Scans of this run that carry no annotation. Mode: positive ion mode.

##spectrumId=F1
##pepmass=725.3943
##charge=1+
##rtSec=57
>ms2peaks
(708.2035,720)
(706.8674,152)
(705.4307,113)
(704.1051,103)
(694.3782,63)
(692.8081,282)
(690.2039,97)
(680.9023,356)
(679.7179,289)
(667.3713,155)
(665.6711,70)
(664.8738,76)
(662.6138,281)
(661.7368,69)
(648.7715,98)
(641.2607,224)
(627.9465,100)
(623.3339,85)
(584.6753,120)
(568.0247,139)
(540.4834,77)
(520.9462,64)
(447.0377,62)
(365.2503,155)
(361.2495,173)
(351.2879,999)
(333.3601,128)
(330.9557,64)

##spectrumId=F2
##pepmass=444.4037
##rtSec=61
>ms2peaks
(429.1377,140)
(428.4537,84)
(427.3308,346)
(418.9251,66)
(410.3136,60)
(408.1274,136)
(402.3557,50)
(400.7061,183)
(399.8989,243)
(399.0271,999)
(384.8010,135)
(381.2079,211)
(370.9229,152)
(363.0891,157)
(359.1437,85)
(357.0873,84)
(353.2053,82)
(341.2039,57)
(330.9638,72)
(307.0372,52)
(302.2112,51)
(289.1678,144)
(284.1001,49)
(222.0168,46)
(199.2375,53)
(175.1805,59)
(155.0247,99)
(109.0921,84)

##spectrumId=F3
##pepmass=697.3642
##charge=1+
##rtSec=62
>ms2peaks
(688.6877,129)
(687.8323,131)
(680.5066,556)
(679.8220,999)
(678.6346,242)
(675.3520,98)
(660.6017,212)
(652.9101,565)
(650.3372,86)
(636.9096,206)
(633.6898,116)
(612.7430,102)
(611.8046,111)
(610.5042,105)
(608.8293,113)
(601.4116,84)
(599.5778,127)
(595.6332,169)
(557.4430,76)
(556.8304,69)
(554.5141,100)
(513.4825,134)
(512.3569,77)
(466.3306,112)
(435.2207,83)
(339.8727,105)
(334.7766,65)
(323.2830,662)

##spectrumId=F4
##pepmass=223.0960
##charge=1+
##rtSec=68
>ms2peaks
(207.0317,52)
(205.1576,41)
(196.9331,94)
(182.9686,41)
(182.8930,59)
(179.1239,33)
(174.0136,24)
(170.9259,31)
(165.0557,38)
(164.9574,999)
(162.9620,25)
(134.8606,23)
(128.9533,71)
(125.0947,28)
(121.1016,53)
(106.9042,88)
(101.0547,22)
(95.9855,22)

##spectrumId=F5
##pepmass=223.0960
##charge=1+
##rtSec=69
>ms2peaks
(207.0560,225)
(205.8320,33)
(205.0739,717)
(195.1379,99)
(186.9440,23)
(182.9996,40)
(182.1620,38)
(178.8712,47)
(177.9862,73)
(177.0178,999)
(167.1613,69)
(165.0517,52)
(163.1974,45)
(150.9305,25)
(148.9860,81)
(138.9711,34)
(137.1158,32)
(135.1062,105)
(125.0798,33)

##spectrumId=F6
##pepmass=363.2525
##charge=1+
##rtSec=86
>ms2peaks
(345.8430,53)
(344.8438,152)
(318.6611,22)
(265.0446,253)
(246.9646,999)
(148.9815,154)

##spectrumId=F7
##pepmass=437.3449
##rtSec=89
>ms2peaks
(419.9517,97)
(418.9187,199)
(401.0219,29)
(393.9897,68)
(392.3710,999)
(391.3126,177)
(389.8672,22)
(377.9169,26)
(377.3110,44)
(365.2587,38)
(364.2847,40)
(339.3709,25)
(326.8934,98)
(326.0017,37)
(324.9333,650)
(322.9860,449)
(309.8745,42)
(307.9520,26)
(272.3246,22)
(253.0983,24)
(219.1303,21)
(212.7968,43)
(210.9053,26)
(151.1426,24)

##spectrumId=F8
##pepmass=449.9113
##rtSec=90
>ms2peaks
(441.3160,182)
(433.2999,161)
(432.6747,999)
(431.3038,201)
(423.1191,57)
(422.4753,77)
(407.3070,187)
(405.8356,74)
(405.1018,468)
(404.0728,53)
(396.3152,48)
(390.9156,53)
(390.1614,89)
(387.3755,158)
(376.0317,116)
(371.2055,101)
(369.2928,46)
(365.7638,102)
(364.9760,177)
(345.1415,86)
(343.0885,50)
(341.2411,86)
(245.1189,122)
(230.2108,75)
(227.0898,112)
(185.1064,84)
(141.0102,89)
(109.0706,53)

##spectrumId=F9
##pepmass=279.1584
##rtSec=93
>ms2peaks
(261.2720,120)
(237.9641,25)
(223.0785,37)
(219.0849,24)
(204.9911,999)
(203.0880,28)
(166.9317,85)
(148.9324,255)

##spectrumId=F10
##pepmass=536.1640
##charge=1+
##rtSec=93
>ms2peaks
(415.0356,452)
(359.0277,168)
(355.0701,24)
(344.9759,206)
(341.0174,113)
(326.9641,43)
(299.0610,999)
(281.0505,857)
(239.0941,55)
(225.0419,37)
(223.0627,99)
(221.0842,126)
(167.0550,123)
(149.0446,674)
(147.0662,29)
(128.9535,32)

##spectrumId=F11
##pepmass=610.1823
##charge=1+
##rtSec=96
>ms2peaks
(489.0553,24)
(418.9933,45)
(415.0355,87)
(400.9843,114)
(355.0692,999)
(344.9745,37)
(299.0609,178)
(285.0089,277)
(281.0507,139)
(266.9955,36)
(239.0942,98)
(221.0838,272)
(167.0549,31)
(149.0445,194)
(128.9536,23)

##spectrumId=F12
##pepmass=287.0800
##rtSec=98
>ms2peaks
(270.3288,73)
(269.1257,108)
(243.9413,28)
(242.9326,52)
(241.9607,139)
(226.0747,28)
(224.9526,25)
(177.0284,999)
(169.0745,27)

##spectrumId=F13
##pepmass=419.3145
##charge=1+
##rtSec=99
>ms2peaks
(402.0320,49)
(400.9272,121)
(378.8278,58)
(374.8707,107)
(374.0226,64)
(360.9600,21)
(355.9765,20)
(334.9213,22)
(334.1375,40)
(293.1518,421)
(275.1931,999)
(265.2285,26)
(166.9482,46)
(149.0134,148)
(127.1012,525)

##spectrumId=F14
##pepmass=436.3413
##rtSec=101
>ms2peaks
(429.8610,38)
(366.8622,49)
(318.6621,39)
(212.9469,163)
(210.9499,226)
(175.0587,47)
(169.1508,48)
(161.0671,41)
(128.9533,117)
(98.9841,999)

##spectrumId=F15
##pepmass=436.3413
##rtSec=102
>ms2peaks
(418.2968,31)
(391.2503,999)
(350.9678,28)
(324.9525,166)
(323.9503,42)
(322.9423,122)
(321.1056,30)
(211.0121,24)

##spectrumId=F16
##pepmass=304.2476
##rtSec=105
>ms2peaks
(287.1311,999)
(286.2159,189)
(276.1948,101)
(269.0618,129)
(260.8574,126)
(258.9332,234)
(244.1865,150)
(233.0894,66)
(228.0757,59)
(223.8727,75)
(218.8244,111)
(213.0056,81)
(203.1736,151)
(198.9167,65)
(164.9043,118)
(113.1131,63)
(108.9793,88)

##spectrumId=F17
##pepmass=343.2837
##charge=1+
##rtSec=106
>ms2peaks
(327.9791,32)
(326.1823,224)
(325.1000,757)
(316.9611,22)
(316.0979,38)
(307.9494,50)
(306.8783,25)
(299.0219,239)
(298.0089,67)
(285.1666,100)
(282.7986,43)
(280.9760,41)
(280.3375,146)
(269.2084,42)
(266.9791,53)
(261.2256,32)
(243.8509,38)
(243.0822,859)
(240.1881,397)
(231.0725,999)
(222.1515,65)
(199.1729,95)
(172.1151,67)
(163.0261,22)
(152.9637,32)
(128.9559,26)
(119.0882,405)
(101.0948,85)

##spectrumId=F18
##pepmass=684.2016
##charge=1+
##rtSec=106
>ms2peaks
(577.5593,56)
(499.2138,71)
(417.8712,51)
(391.3802,54)
(359.0273,999)
(355.0690,252)
(341.0169,570)
(324.9871,63)
(299.0621,252)
(285.0085,367)
(281.0512,175)
(256.1750,51)
(239.0932,149)
(225.0427,377)
(221.0836,311)
(213.8327,55)
(197.0965,54)
(149.0447,455)
(94.0949,60)
(91.9645,61)
(90.9578,55)

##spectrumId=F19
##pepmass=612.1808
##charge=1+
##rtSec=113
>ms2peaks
(609.8384,73)
(544.8529,61)
(504.2049,69)
(483.1581,71)
(417.0367,157)
(402.9820,147)
(357.0669,999)
(356.0697,365)
(355.0691,660)
(301.0580,108)
(299.0617,121)
(287.0069,122)
(286.0123,125)
(285.0078,203)
(283.0494,96)
(281.0498,148)
(239.0938,204)
(223.0799,107)
(222.0846,54)
(221.0846,269)
(186.9668,62)
(167.0553,110)
(149.0446,221)
(122.1192,65)
(119.9375,90)
(110.0725,63)

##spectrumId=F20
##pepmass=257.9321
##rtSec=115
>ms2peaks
(242.0139,26)
(241.1692,999)
(230.2034,105)
(229.1487,94)
(223.2287,257)
(216.9969,92)
(215.1885,39)
(211.0330,29)
(201.0488,55)
(198.9808,21)
(198.0702,150)
(186.0290,64)
(167.1447,38)
(159.1285,139)
(141.0863,43)
(134.0492,32)
(123.0405,65)
(114.1207,28)
(57.0683,60)

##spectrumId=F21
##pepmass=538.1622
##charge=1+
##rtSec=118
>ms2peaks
(521.0997,999)
(519.9927,42)
(505.0069,406)
(492.6916,23)
(452.8654,41)
(282.9933,107)
(282.0803,69)
(281.0414,90)

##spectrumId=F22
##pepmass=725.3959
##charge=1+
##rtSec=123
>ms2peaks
(708.4072,976)
(707.3364,900)
(699.7424,244)
(697.4838,150)
(694.9349,210)
(690.0659,179)
(681.8364,317)
(680.9596,165)
(671.2577,170)
(667.5145,156)
(664.9874,204)
(662.7936,167)
(649.5631,181)
(644.9000,182)
(640.0220,734)
(638.7363,125)
(635.3817,108)
(630.0348,170)
(627.5641,298)
(606.2347,176)
(603.3694,127)
(559.2277,125)
(540.3640,340)
(515.2704,121)
(486.0517,120)
(364.3371,194)
(351.2832,999)
(339.9769,505)

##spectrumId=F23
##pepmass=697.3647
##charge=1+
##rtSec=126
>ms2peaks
(680.1526,999)
(678.7797,487)
(670.7659,174)
(652.8324,199)
(651.9821,97)
(649.8682,125)
(639.7186,74)
(637.9905,146)
(636.0942,155)
(634.9856,251)
(634.1459,168)
(618.0992,89)
(617.4016,97)
(614.8505,120)
(613.1110,173)
(611.8054,160)
(599.3559,175)
(595.7856,68)
(576.9335,158)
(539.0176,73)
(512.3945,204)
(496.5469,92)
(399.2012,97)
(397.2896,89)
(385.1911,119)
(340.0021,97)
(323.2816,779)
(305.1963,186)

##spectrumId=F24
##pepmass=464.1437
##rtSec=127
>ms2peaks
(454.8213,50)
(447.0775,999)
(445.9491,210)
(429.1786,24)
(422.8229,30)
(421.9322,25)
(420.9115,29)
(419.8853,46)
(419.1293,566)
(404.0848,51)
(400.9857,58)
(370.2561,26)
(324.9496,24)
(193.1759,23)
(171.1271,87)

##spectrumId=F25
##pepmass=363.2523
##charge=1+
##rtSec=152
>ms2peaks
(346.0171,69)
(344.8485,154)
(327.3942,24)
(318.9454,27)
(300.2379,20)
(265.1013,279)
(247.0641,999)
(149.0531,204)
(99.0923,275)

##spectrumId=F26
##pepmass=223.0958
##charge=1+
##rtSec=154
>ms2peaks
(209.0102,68)
(207.0309,77)
(205.1577,57)
(199.2135,41)
(182.9677,54)
(182.9149,179)
(169.9875,36)
(164.9574,999)
(164.9194,90)
(163.1479,62)
(150.8825,40)

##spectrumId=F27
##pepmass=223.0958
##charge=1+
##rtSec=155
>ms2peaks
(207.0187,107)
(205.1628,250)
(195.0770,87)
(187.1898,29)
(181.9103,23)
(178.8677,53)
(178.2233,24)
(176.9707,999)
(165.0502,54)
(138.9553,26)
(137.0114,25)
(123.1471,22)

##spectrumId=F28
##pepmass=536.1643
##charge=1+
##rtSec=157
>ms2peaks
(415.0361,524)
(359.0285,156)
(344.9758,222)
(341.0170,121)
(326.9652,55)
(299.0614,999)
(281.0509,870)
(239.0945,58)
(225.0420,38)
(223.0628,108)
(221.0842,158)
(167.0552,120)
(149.0447,666)
(147.0658,53)

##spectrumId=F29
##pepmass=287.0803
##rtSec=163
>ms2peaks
(270.2385,42)
(269.2437,308)
(245.0453,39)
(242.1572,74)
(231.0788,24)
(229.1257,29)
(225.0894,28)
(213.0478,34)
(206.9644,24)
(188.9649,49)
(177.1266,999)
(117.0275,32)
(99.1068,22)
(97.0232,25)
(59.0834,21)

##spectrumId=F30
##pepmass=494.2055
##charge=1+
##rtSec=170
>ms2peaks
(485.8824,103)
(482.2596,28)
(477.2517,71)
(476.1745,308)
(462.2834,34)
(450.4528,26)
(449.7482,21)
(449.1459,999)
(448.0398,28)
(434.4240,24)
(431.2793,59)
(413.2164,40)
(376.1618,22)
(369.2183,32)
(338.3331,49)
(303.1891,21)

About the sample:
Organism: Mus musculus
Mass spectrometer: LTQ Orbitrap Velos
Extract: MPLEx chloroform/methanol, lipid phase
Time: 1 days
Treatment: mock (PBS)
Method: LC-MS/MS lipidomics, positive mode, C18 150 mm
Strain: C57BL/6J
Material: brain cortex
Study: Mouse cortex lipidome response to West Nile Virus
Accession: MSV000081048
